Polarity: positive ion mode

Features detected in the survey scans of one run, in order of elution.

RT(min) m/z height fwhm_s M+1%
23.02 266.232 2.4e4 104 -
23.02 254.247 2.4e4 14 -
23.02 170.154 2.3e4 45 -
23.02 206.154 2.1e4 36 -
23.02 97.065 1.9e4 48 -
23.02 101.060 1.9e4 145 -
23.02 121.029 1.8e4 41 -
23.02 140.011 1.8e4 85 -
23.02 257.164 1.8e4 14 -
23.06 138.091 2.9e5 33 10
23.06 141.113 1.6e5 15 -
23.06 139.123 9.7e4 21 -
23.06 152.107 8.3e4 23 -
23.06 247.180 7.9e4 10 -
23.06 111.092 7.5e4 25 -
23.06 230.248 6.3e4 19 -
23.06 150.091 6.0e4 59 -
23.06 279.093 4.4e4 27 -
23.06 193.134 3.4e4 34 -
23.06 252.159 3.2e4 8 -
23.06 208.169 3.0e4 19 -
23.06 220.169 2.7e4 16 -
23.06 149.060 2.5e4 32 -
23.06 330.263 2.5e4 10 -
23.06 184.133 2.4e4 92 -
23.06 134.096 2.3e4 40 -
23.06 150.128 2.3e4 86 -
23.06 246.133 2.3e4 395 -
23.06 107.071 2.2e4 68 -
23.06 109.065 2.2e4 32 -
23.06 198.185 2.1e4 25 -
23.06 150.112 1.8e4 32 -
23.06 179.118 1.6e4 41 -
23.09 154.990 1.0e5 29 -
23.09 144.138 8.0e4 190 -
23.09 194.154 7.7e4 15 -
23.09 138.030 7.4e4 12 -
23.09 431.383 6.0e4 12 -
23.09 226.180 4.9e4 17 -
23.09 128.107 4.4e4 69 -
23.09 282.279 4.0e4 14 -
23.09 249.196 3.6e4 14 -
23.09 182.165 3.4e4 18 -
23.09 196.017 3.2e4 24 -
23.09 327.077 2.8e4 8 -
23.09 199.133 2.3e4 333 -
23.09 163.086 2.0e4 12 -
23.09 354.336 1.9e4 10 -
23.09 198.062 1.8e4 16 -
23.09 227.164 1.7e4 40 -
23.12 242.078 2.4e5 12 12
23.12 225.052 2.1e5 12 -
23.12 169.133 8.9e4 23 -
23.12 256.263 8.4e4 12 -
23.12 259.105 4.7e4 10 -
23.12 244.191 4.1e4 27 -
23.12 166.123 2.9e4 33 -
23.12 241.094 2.3e4 20 -
23.12 140.082 2.3e4 52 -
23.12 236.200 2.2e4 10 -
23.12 391.283 2.0e4 29 -
23.12 101.116 1.8e4 53 -
23.16 202.180 4.8e5 32 -
23.16 338.341 2.7e5 18 22
23.16 132.102 2.3e5 49 -
23.16 76.076 1.4e5 93 -
23.16 136.112 1.2e5 34 -
23.16 180.102 4.3e4 43 -
23.16 284.294 3.2e4 12 -
23.16 610.183 3.0e4 95 -
23.16 684.201 2.1e4 59 -
23.16 192.102 1.8e4 31 -
23.16 168.102 1.7e4 69 -
23.16 140.071 1.6e4 26 -
23.19 112.087 5.3e5 41 -
23.19 136.076 6.7e4 119 -
23.19 383.399 6.0e4 12 -
23.19 172.169 2.2e4 47 -
23.19 203.067 2.0e4 12 -
23.19 167.154 1.7e4 8 -
23.19 286.237 1.6e4 57 -
23.22 181.170 3.9e4 12 -
23.22 205.017 3.3e4 24 -
23.22 216.159 2.2e4 119 -
23.22 133.134 1.9e4 45 -
23.22 95.086 1.7e4 84 -
23.25 402.116 2.6e5 12 16
23.25 385.089 2.3e5 24 20
23.25 141.113 1.9e5 18 -
23.25 368.063 5.9e4 10 -
23.25 203.183 5.4e4 29 -
23.25 336.094 1.8e4 10 -
23.25 355.368 1.8e4 8 -
23.25 214.122 1.6e4 53 -
23.29 250.987 1.2e5 14 -
23.29 296.045 9.1e4 12 -
23.29 274.274 6.5e4 14 -
23.29 292.014 3.9e4 12 -
23.29 182.096 3.7e4 12 -
23.29 268.014 3.4e4 14 -
23.29 218.211 3.0e4 18 -
23.29 246.242 2.8e4 14 -
23.29 151.032 2.2e4 65 -
23.29 70.066 2.0e4 273 -
23.32 337.078 3.2e4 10 -
23.32 158.096 2.7e4 43 -
23.32 184.169 2.0e4 28 -
23.32 611.184 1.9e4 51 -
23.32 200.968 1.8e4 18 -
23.35 82.053 1.4e5 18 -
23.35 221.074 2.1e4 70 -
23.35 133.076 1.9e4 110 -
23.35 155.056 1.8e4 72 -
23.39 185.013 2.7e4 92 -
23.42 113.090 3.4e4 55 -
23.45 122.081 5.1e5 86 -
23.49 166.966 1.8e4 43 -
23.52 123.055 5.0e5 13 -
23.52 132.102 2.6e5 24 -
23.52 141.113 2.0e5 14 -
23.52 84.064 1.9e5 30 -
23.52 178.986 1.7e5 172 -
23.52 210.028 8.8e4 157 -
23.52 183.017 6.4e4 92 -
23.52 198.209 2.6e4 49 -
23.52 158.173 1.6e4 12 -
23.55 783.571 2.9e4 82 -
23.55 150.112 1.8e4 10 -
23.58 158.986 5.8e4 120 -
23.58 313.079 4.3e4 23 -
23.58 403.100 2.9e4 30 -
23.58 251.185 2.6e4 106 -
23.61 169.002 6.0e4 112 -
23.61 198.008 2.5e4 118 -
23.61 251.154 2.2e4 80 -
23.61 144.081 1.8e4 63 -
23.65 224.185 3.3e4 65 -
23.65 170.997 2.9e4 63 -
23.65 806.568 2.7e4 56 -
23.65 210.170 2.0e4 112 -
23.68 680.479 2.2e5 37 47
23.68 663.452 1.0e5 37 46
23.68 200.012 3.5e4 63 -
23.71 74.097 7.7e5 20 -
23.71 708.510 2.7e5 37 52
23.71 207.159 4.9e4 86 -
23.71 164.970 3.3e4 112 -
23.75 170.117 1.2e5 96 -
23.75 183.992 4.9e4 114 -
23.78 140.082 3.2e4 27 -
23.78 212.128 1.7e4 114 -
23.81 95.061 6.1e5 53 -
23.81 166.980 5.7e4 53 -
23.81 171.985 2.8e4 141 -
23.85 101.071 1.5e5 51 -
23.85 206.008 2.7e4 60 -
23.88 139.075 1.3e5 542 -
23.88 164.981 8.8e4 58 -
23.91 341.073 2.9e4 17 -
23.91 324.047 2.8e4 23 -
23.94 112.087 3.4e5 52 -
23.94 758.568 2.7e5 123 -
23.94 156.991 1.5e5 120 -
23.94 162.984 1.5e5 64 -
23.94 198.017 8.1e4 121 -
23.94 180.981 6.7e4 163 -
23.94 208.021 6.2e4 174 -
23.94 834.599 3.7e4 100 -
23.94 649.464 3.1e4 61 -
23.97 198.149 6.5e4 122 -
23.97 214.143 3.1e4 133 -
23.97 241.154 1.7e4 31 -
23.97 807.570 1.6e4 37 -
24.00 97.040 4.9e5 108 -
24.00 761.587 1.0e5 152 31
24.00 196.013 5.6e4 168 -
24.00 204.011 4.6e4 64 -
24.00 160.133 1.8e4 80 -
24.04 74.097 6.7e5 49 -
24.04 95.061 6.3e5 17 -
24.04 141.102 5.5e5 51 -
24.04 181.997 1.1e5 157 -
24.04 811.603 5.3e4 129 -
24.04 785.587 2.7e4 72 -
24.04 274.274 1.8e4 25 -
24.04 230.248 1.7e4 33 -
24.07 759.571 1.3e5 123 -
24.07 127.061 1.3e5 25 -
24.07 217.007 2.4e4 111 -
24.07 165.986 2.1e4 149 -
24.07 171.121 1.7e4 41 -
24.10 122.081 5.6e5 27 -
24.10 196.995 4.9e4 151 -
24.10 140.070 1.9e4 57 -
24.13 82.053 3.1e5 43 -
24.13 215.008 3.8e4 131 -
24.17 193.143 3.4e4 92 -
24.17 151.975 3.3e4 143 -
24.20 647.458 2.5e5 74 47
24.20 760.583 2.3e5 162 -
